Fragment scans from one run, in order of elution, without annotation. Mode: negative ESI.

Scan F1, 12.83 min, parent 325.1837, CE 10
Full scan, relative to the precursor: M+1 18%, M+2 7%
325.188=100%
263.206=13%
183.011=11%
184.024=6%
146.920=5%
226.242=5%
285.091=5%

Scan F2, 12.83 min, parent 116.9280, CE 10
99.926=100%
116.928=44%
100.925=18%

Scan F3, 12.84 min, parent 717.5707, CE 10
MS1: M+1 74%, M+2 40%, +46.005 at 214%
717.575=100%
627.524=69%
629.519=44%
277.220=28%
447.045=27%
251.204=25%
248.881=16%
628.533=14%
675.352=12%
628.517=9%

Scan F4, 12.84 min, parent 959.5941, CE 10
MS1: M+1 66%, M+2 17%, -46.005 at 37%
959.589=100%
277.217=85%
913.604=64%
657.343=41%
415.148=38%
567.736=32%
256.243=28%
397.128=28%
209.152=23%
278.217=22%

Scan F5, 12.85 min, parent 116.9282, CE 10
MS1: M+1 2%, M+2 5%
116.929=100%
108.028=78%
99.926=69%
106.142=41%
111.146=36%
62.009=26%
58.966=18%

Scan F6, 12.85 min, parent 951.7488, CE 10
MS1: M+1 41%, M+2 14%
913.749=100%
951.753=87%
379.149=61%
310.213=52%
756.303=51%
582.952=43%
800.758=42%
657.349=39%
934.735=34%
699.539=33%

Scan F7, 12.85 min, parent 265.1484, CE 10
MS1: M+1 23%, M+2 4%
265.151=100%
96.961=56%
66.786=16%

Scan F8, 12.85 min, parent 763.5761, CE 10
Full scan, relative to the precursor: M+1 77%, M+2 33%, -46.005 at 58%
627.520=100%
717.572=79%
718.566=64%
763.569=52%
719.577=31%
717.596=25%
629.535=22%
763.584=18%
125.093=12%
338.814=12%

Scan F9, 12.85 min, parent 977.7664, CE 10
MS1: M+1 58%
977.760=100%
725.539=82%
618.607=60%
853.474=52%
159.035=48%
695.712=36%
948.551=28%

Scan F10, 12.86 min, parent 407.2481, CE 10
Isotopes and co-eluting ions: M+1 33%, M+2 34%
407.246=100%
363.193=89%
245.082=79%
363.185=67%
356.151=67%
365.174=52%
364.186=43%
321.131=31%
342.267=31%
364.198=28%

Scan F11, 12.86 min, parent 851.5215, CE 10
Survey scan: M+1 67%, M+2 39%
851.521=100%
515.822=57%
834.504=41%
835.509=36%
833.521=29%
787.371=20%
834.549=19%
806.030=15%
804.597=14%
653.397=12%

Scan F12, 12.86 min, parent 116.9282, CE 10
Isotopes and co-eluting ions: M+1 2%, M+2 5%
99.926=100%
116.930=71%

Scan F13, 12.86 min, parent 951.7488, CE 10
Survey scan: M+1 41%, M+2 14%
951.762=100%
804.736=36%
909.552=32%
699.575=26%
913.909=25%
650.352=20%
631.335=19%
908.237=19%
867.415=17%
605.477=17%

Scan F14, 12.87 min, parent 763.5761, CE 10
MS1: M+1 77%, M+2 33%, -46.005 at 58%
717.571=100%
763.574=82%
718.573=37%
628.522=33%
627.520=32%
629.520=21%
485.276=17%
251.204=16%
719.580=15%
717.599=13%

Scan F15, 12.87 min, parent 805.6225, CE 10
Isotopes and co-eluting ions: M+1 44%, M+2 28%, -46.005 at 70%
805.623=100%
627.528=89%
759.623=68%
760.621=67%
112.985=65%
761.610=58%
689.607=42%
759.607=35%
627.512=29%
215.855=29%

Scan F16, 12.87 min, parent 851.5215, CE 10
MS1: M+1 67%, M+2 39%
835.510=100%
834.505=59%
833.505=53%
851.520=29%
806.876=25%
834.381=23%
651.726=19%
835.529=19%
834.523=15%
388.314=11%

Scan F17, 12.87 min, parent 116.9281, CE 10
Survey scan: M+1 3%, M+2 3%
116.928=100%
99.925=49%
70.018=38%
90.059=26%
81.039=18%
74.108=17%
57.969=17%
97.928=15%
104.981=15%

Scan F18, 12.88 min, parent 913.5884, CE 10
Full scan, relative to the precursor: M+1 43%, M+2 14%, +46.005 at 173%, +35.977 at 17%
277.218=100%
913.590=52%
653.378=40%
281.249=36%
255.234=32%
625.347=32%
657.353=32%
658.347=29%
635.356=28%
539.548=27%

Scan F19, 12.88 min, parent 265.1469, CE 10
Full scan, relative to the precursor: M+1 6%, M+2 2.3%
265.144=100%
172.990=16%
148.069=13%
96.958=8%
204.252=8%
164.120=7%

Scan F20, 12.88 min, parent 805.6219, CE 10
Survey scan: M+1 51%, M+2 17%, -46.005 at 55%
759.612=100%
805.627=72%
627.523=69%
761.620=54%
761.646=38%
760.643=27%
608.630=25%
760.622=22%
215.104=21%
753.168=15%

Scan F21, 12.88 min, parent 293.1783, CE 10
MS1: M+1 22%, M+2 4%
293.178=100%
183.016=95%
249.975=19%
233.191=17%
188.089=14%

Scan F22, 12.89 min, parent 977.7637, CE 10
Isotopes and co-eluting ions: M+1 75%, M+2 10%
977.750=100%
977.774=79%
281.250=29%
969.759=26%
613.034=24%
249.159=13%
834.508=13%
492.786=10%
969.816=10%
909.755=8%

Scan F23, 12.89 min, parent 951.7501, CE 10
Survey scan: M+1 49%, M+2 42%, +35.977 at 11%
951.752=100%
909.551=29%
257.240=29%
356.193=16%
756.249=11%
488.532=10%
217.154=10%
908.601=9%
326.903=8%
423.652=8%

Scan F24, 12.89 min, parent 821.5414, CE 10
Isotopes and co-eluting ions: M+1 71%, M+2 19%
279.242=100%
821.533=98%
277.218=58%
775.535=45%
278.222=45%
279.232=39%
656.844=37%
279.274=36%
336.135=26%
235.079=25%

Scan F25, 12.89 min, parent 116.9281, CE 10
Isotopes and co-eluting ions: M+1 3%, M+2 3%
99.926=100%
116.928=80%

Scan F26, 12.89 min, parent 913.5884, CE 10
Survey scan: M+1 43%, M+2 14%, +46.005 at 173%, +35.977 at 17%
913.594=100%
255.242=53%
277.214=52%
913.581=46%
277.220=44%
843.193=43%
217.072=36%
819.492=33%
530.601=26%
657.364=21%

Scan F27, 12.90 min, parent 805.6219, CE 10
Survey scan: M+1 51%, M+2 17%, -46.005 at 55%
759.623=100%
805.630=61%
277.213=27%
768.748=27%
759.644=26%
450.912=23%
760.622=19%
761.618=18%
635.059=17%
627.518=15%

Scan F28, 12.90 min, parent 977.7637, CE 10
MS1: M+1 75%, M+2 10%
977.767=100%
129.973=26%
960.381=26%
910.705=21%
394.047=19%
932.765=14%
930.647=12%
829.640=10%

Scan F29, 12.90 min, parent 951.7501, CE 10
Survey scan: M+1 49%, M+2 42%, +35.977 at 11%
951.744=100%
280.240=26%
562.741=25%
904.741=24%
696.496=15%
722.070=15%
909.569=14%
661.467=13%
675.359=13%
496.020=10%

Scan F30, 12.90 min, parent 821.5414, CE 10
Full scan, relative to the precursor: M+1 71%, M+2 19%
821.539=100%
279.233=36%
280.238=33%
778.546=27%
689.629=25%
279.240=21%
752.586=19%
277.217=17%
570.847=16%
779.147=16%

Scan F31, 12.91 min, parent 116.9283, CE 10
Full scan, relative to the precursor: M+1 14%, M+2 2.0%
116.928=100%
99.924=58%
82.947=15%
112.840=11%
57.918=8%

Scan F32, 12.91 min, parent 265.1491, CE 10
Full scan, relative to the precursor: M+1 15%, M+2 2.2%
185.070=100%
112.985=41%
96.961=26%
183.066=17%

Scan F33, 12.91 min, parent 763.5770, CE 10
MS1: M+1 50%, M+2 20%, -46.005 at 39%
763.578=100%
719.570=55%
718.576=53%
627.521=33%
717.566=27%
627.530=17%
717.587=14%
494.849=14%
694.916=11%
606.047=10%

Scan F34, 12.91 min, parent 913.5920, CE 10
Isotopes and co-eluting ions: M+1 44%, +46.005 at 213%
913.586=100%
255.234=50%
277.232=28%
658.363=26%
675.359=26%
911.724=26%
397.138=23%
277.217=19%
653.387=18%
557.685=18%

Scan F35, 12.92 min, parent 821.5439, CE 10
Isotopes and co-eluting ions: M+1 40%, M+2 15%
277.215=100%
746.679=89%
244.956=85%
279.233=64%
279.240=63%
247.118=62%
672.389=62%
452.923=60%
756.822=58%
399.431=51%

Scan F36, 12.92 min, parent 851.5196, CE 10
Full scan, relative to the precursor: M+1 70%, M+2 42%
851.520=100%
833.499=59%
239.169=40%
834.528=34%
835.510=33%
833.522=27%
255.231=20%
785.490=15%
836.511=10%
611.319=9%

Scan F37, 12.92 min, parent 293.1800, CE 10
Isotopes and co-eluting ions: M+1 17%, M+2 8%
293.181=100%
183.012=37%
96.963=19%
96.958=15%
250.125=12%
142.039=5%

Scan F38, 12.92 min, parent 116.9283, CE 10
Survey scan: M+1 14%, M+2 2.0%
90.013=100%
116.928=98%
99.924=55%
99.956=12%

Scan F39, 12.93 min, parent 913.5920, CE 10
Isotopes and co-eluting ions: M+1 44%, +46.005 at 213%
913.593=100%
291.154=42%
283.265=34%
281.243=33%
379.124=33%
894.464=33%
398.135=27%
677.417=27%
895.496=22%
868.760=17%

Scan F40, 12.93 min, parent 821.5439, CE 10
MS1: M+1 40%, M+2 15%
821.551=100%
516.327=57%
775.558=40%
777.638=39%
515.321=31%
279.236=29%
687.024=25%
340.312=22%
470.320=18%
277.215=15%

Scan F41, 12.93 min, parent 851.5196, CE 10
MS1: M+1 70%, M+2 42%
851.520=100%
833.506=97%
834.512=82%
624.679=70%
624.245=45%
571.686=19%
756.094=18%
644.480=16%
721.366=15%
630.192=14%

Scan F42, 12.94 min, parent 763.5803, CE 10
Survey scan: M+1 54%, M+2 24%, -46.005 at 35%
763.586=100%
717.564=92%
719.577=72%
628.519=61%
718.604=59%
717.590=56%
683.787=49%
627.526=48%
628.540=46%
718.566=40%

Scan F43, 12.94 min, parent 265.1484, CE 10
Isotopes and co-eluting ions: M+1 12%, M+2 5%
265.148=100%
262.994=23%
162.009=17%
197.036=13%
147.941=5%
199.862=5%

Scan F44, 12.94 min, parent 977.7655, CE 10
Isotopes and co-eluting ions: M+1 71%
977.769=100%
359.225=23%
903.717=23%
758.362=19%
805.441=18%
311.219=16%
934.763=14%
552.771=14%
833.444=13%
281.249=9%

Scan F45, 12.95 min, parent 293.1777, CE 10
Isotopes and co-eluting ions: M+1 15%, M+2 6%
293.180=100%
235.006=15%
162.079=11%
191.879=10%
249.131=10%
277.228=4%

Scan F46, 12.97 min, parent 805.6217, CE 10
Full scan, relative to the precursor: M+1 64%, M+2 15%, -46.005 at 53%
627.517=100%
615.266=82%
760.619=73%
177.049=57%
628.521=43%
555.362=34%
629.519=27%
735.154=21%
794.581=20%
716.965=19%

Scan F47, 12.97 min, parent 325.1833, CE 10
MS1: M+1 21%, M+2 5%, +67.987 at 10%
325.183=100%
183.013=37%
200.882=17%
171.896=14%
215.133=13%
296.147=12%
214.062=11%
184.016=11%
171.071=8%
267.101=8%

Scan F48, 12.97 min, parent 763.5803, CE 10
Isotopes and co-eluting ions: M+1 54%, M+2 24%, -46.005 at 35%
717.573=100%
627.524=59%
763.578=46%
717.598=33%
629.519=25%
701.927=21%
718.576=21%
718.561=20%
571.589=19%
636.912=16%

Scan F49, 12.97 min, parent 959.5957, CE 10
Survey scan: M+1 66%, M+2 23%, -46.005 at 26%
959.595=100%
914.598=28%
283.265=26%
635.365=20%
913.592=19%
869.406=16%
277.221=14%
891.751=13%
913.612=10%
107.047=10%

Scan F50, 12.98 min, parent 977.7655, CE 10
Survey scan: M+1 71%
277.220=100%
977.772=92%
499.367=46%
877.142=31%
397.125=24%
675.360=23%
285.916=22%
347.141=22%
101.028=22%
784.058=22%

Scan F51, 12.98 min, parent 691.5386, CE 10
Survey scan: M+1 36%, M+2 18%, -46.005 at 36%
646.542=100%
529.224=70%
221.060=55%
645.523=54%
334.270=53%
627.529=51%
691.539=47%
391.081=45%
647.531=41%
527.670=39%

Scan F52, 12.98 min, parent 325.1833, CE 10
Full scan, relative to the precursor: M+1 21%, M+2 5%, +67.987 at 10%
325.184=100%
260.112=29%
181.048=24%
272.116=24%
144.923=18%
297.131=12%
198.109=11%
159.065=9%
287.100=7%

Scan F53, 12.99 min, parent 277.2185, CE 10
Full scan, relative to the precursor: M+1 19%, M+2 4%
277.219=100%
233.232=5%
212.095=3%
233.163=2%
239.084=2%
250.105=2%
211.945=2%
252.080=1%
201.118=1%
230.937=1%

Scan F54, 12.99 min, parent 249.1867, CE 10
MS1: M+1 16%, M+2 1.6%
249.186=100%
247.172=18%
231.176=11%
113.023=8%
224.102=6%
207.122=5%
116.027=4%
191.980=4%
225.086=4%
243.117=4%

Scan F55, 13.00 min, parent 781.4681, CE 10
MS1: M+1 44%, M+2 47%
781.465=100%
277.216=14%
402.712=13%
590.958=12%
435.975=10%
677.859=10%
734.732=7%
451.386=7%
394.850=6%
308.728=5%

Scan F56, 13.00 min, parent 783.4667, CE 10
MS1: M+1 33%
783.476=100%
629.802=22%
533.991=19%
250.189=8%
730.732=7%
732.774=5%
737.709=4%
657.717=4%
557.785=3%
455.723=2%

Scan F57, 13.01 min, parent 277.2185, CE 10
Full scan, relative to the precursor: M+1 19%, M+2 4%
277.219=100%
259.208=5%
226.117=2%
226.750=1%

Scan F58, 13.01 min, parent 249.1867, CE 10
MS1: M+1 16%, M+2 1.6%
249.187=100%
196.053=9%
146.034=8%
82.042=6%

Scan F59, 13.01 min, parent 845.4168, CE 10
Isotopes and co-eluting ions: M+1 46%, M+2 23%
845.419=100%
827.405=10%
801.412=9%
809.388=6%
828.422=6%
801.398=6%
355.853=6%
577.214=6%
291.004=4%
826.991=4%

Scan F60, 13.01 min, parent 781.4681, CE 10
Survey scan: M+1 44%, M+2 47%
781.465=100%
660.751=10%
576.490=5%
217.087=5%
578.811=5%
675.736=5%
737.589=4%
543.413=4%
594.630=4%
617.412=4%

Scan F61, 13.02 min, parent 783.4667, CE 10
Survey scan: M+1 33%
783.459=100%
783.471=38%
601.342=32%
203.044=25%
277.219=16%
738.624=13%

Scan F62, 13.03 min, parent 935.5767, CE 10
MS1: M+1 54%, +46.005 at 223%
935.575=100%
277.219=99%
657.349=53%
397.137=36%
658.358=21%
379.124=18%
675.374=11%
278.220=10%
675.357=9%
278.225=6%

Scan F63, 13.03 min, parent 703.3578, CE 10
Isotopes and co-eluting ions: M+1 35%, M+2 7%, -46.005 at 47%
657.351=100%
277.216=54%
703.353=48%
658.357=32%
278.221=25%
379.133=12%
379.124=10%
397.136=10%
658.374=8%
659.364=5%

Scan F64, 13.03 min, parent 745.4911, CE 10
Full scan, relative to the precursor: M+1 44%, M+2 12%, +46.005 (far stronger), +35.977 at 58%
277.218=100%
745.485=34%
278.225=33%
249.186=29%
278.219=11%
513.301=8%
249.194=7%
251.190=7%
244.803=6%
439.290=6%

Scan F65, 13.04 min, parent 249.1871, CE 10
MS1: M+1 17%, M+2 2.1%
249.189=100%
96.959=11%
172.069=9%
145.036=8%
235.074=6%
205.197=6%

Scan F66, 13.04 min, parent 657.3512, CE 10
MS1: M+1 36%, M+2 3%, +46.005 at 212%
277.218=100%
657.347=59%
287.078=11%
379.136=10%
71.015=5%
379.122=5%
278.236=4%
582.732=4%
243.047=4%
278.218=4%

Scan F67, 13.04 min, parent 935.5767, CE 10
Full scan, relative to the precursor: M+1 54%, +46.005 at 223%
277.218=100%
935.577=88%
397.133=36%
657.352=29%
658.356=21%
278.222=16%
658.374=9%
675.363=7%
415.145=7%
676.362=4%

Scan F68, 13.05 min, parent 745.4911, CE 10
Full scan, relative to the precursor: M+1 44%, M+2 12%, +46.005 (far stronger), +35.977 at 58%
277.216=100%
745.491=72%
249.184=38%
278.229=19%
432.338=16%
515.464=14%
278.215=14%
207.886=13%
577.115=11%
205.195=10%

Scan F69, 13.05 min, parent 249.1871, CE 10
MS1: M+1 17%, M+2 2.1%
249.185=100%
112.987=29%

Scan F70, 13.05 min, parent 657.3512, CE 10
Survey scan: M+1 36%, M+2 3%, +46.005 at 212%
277.219=100%
657.351=37%
379.121=14%
98.035=8%
588.402=8%
459.275=7%
397.137=7%
533.619=7%
279.222=7%
627.280=6%

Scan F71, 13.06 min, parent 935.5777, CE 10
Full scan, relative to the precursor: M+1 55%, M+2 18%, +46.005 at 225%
935.578=100%
277.218=89%
657.352=27%
397.134=24%
379.138=11%
278.222=10%
658.354=9%
379.122=9%
675.354=7%
415.151=7%

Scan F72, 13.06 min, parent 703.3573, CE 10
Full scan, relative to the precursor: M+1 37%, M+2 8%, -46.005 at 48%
657.346=100%
277.218=94%
703.357=42%
658.357=37%
657.366=33%
277.231=18%
379.123=17%
101.030=13%
278.219=12%
277.240=11%

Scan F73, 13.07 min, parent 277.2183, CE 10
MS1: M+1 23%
277.217=100%
259.208=15%
228.086=7%

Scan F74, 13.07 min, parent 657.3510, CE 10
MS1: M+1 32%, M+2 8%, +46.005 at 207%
277.216=100%
657.344=43%
657.361=23%
122.036=23%
153.018=22%
379.121=20%
362.124=13%
628.156=11%
235.090=10%
236.087=8%

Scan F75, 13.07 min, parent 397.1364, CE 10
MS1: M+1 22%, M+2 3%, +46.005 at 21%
327.020=100%
397.138=94%
369.140=24%
235.090=20%
248.072=20%
372.172=18%
277.104=17%
293.941=16%
325.104=16%
305.112=12%

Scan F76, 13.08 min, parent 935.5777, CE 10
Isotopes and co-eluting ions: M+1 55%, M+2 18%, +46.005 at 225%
277.218=100%
935.576=98%
657.350=39%
278.220=13%
397.131=12%
397.143=11%
278.230=10%
397.152=8%
658.340=8%
379.128=7%

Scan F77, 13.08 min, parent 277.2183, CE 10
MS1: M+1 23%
277.220=100%
147.056=26%
171.064=15%

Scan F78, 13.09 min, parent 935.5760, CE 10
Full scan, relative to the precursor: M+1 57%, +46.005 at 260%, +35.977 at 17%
935.582=100%
277.219=66%
658.356=22%
657.362=20%
657.345=19%
397.130=17%
278.219=12%
675.363=12%
658.373=9%
277.265=8%

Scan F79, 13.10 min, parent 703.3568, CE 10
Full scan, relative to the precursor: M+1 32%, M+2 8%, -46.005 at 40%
703.359=100%
657.345=61%
277.217=45%
658.355=31%
659.357=24%
71.013=20%
278.215=17%
398.139=17%
301.215=12%
235.083=10%

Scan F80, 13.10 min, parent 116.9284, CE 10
83.741=100%

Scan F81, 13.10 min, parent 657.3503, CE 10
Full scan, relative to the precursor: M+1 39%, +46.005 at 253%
277.216=100%
657.345=52%
290.974=24%
149.023=22%
295.229=19%
214.056=19%
590.269=16%
569.444=11%
278.222=11%
379.129=10%

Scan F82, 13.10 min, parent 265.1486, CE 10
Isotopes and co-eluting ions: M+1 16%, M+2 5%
265.147=100%
96.962=9%

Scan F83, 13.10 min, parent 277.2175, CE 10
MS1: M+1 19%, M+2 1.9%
265.212=100%
261.850=96%
277.218=83%
221.085=62%
215.092=54%

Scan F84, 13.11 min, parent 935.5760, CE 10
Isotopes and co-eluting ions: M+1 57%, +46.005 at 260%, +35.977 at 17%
935.573=100%
277.220=87%
657.349=36%
397.137=21%
278.225=20%
657.362=14%
379.116=11%
676.365=11%
791.509=10%
495.297=8%

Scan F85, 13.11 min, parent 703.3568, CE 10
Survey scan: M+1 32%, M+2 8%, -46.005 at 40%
277.217=100%
657.345=52%
125.026=45%
659.357=41%
658.350=40%
703.351=33%
649.335=20%
657.370=17%
235.093=17%
143.036=15%

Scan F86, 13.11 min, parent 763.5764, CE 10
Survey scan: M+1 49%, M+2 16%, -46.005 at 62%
763.585=100%
718.572=76%
717.569=65%
719.570=51%
527.319=35%
627.524=30%
530.479=26%
717.598=22%
238.835=15%

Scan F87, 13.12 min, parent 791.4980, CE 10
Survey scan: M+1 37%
791.497=100%
277.220=81%
249.183=29%
277.214=29%
278.221=16%
746.495=11%
747.497=8%
745.477=7%
110.843=7%
195.810=6%

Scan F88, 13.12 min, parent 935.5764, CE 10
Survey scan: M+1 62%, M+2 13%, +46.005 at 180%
935.571=100%
277.214=21%
397.143=19%
379.120=12%
277.231=12%
161.043=12%
675.360=10%
217.068=10%
657.348=10%
523.469=7%

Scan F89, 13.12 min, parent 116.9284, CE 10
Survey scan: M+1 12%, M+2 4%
99.927=100%
116.928=39%

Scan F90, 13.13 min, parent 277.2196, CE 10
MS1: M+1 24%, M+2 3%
277.216=100%
223.077=21%
242.912=21%
135.056=9%

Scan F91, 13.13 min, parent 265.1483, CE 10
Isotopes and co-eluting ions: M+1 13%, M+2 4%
265.148=100%
110.067=16%
196.062=13%
143.113=6%

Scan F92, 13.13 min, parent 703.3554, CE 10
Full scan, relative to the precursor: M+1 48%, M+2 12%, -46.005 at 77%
657.360=100%
379.125=69%
703.355=51%
277.228=49%
121.067=44%
657.348=41%
602.246=37%
397.130=36%
659.367=35%
659.620=29%

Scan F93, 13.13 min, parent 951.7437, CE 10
951.740=100%
477.847=37%
179.114=21%
313.181=16%
792.290=14%
255.232=14%
549.227=13%
717.855=11%
718.338=6%

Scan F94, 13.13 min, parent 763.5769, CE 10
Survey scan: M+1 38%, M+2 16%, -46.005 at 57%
717.578=100%
718.579=64%
763.576=30%
628.522=20%
718.649=19%
629.524=14%
477.295=13%
255.105=11%
717.692=9%
627.533=9%

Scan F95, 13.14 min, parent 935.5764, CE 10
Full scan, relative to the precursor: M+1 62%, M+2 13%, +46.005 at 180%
935.583=100%
277.221=63%
657.346=42%
515.174=30%
676.360=23%
255.240=20%
662.169=18%
656.730=17%
415.143=17%
217.071=14%

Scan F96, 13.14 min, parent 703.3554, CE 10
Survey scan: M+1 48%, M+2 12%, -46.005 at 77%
658.348=100%
657.366=61%
466.301=54%
657.345=52%
703.350=43%
303.938=43%
277.220=34%
658.363=29%
111.047=25%
278.219=22%

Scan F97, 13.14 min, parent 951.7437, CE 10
951.740=100%
872.251=63%
718.881=44%
949.743=40%
699.488=21%
838.628=20%
699.119=17%
583.407=15%
562.837=13%

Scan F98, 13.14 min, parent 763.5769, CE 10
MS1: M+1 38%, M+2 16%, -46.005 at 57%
717.570=100%
718.578=81%
763.577=39%
717.595=30%
721.588=26%
719.570=24%
668.324=22%
719.648=16%
719.593=14%
629.550=14%

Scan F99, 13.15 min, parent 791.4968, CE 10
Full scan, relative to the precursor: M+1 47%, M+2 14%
791.500=100%
277.216=57%
249.186=24%
745.483=12%
277.228=12%
694.434=11%
513.310=10%
746.491=9%
439.907=9%
718.348=8%

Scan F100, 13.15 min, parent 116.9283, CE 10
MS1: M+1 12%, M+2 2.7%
116.930=100%
99.925=54%

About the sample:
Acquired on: Waters SYNAPT G2-S
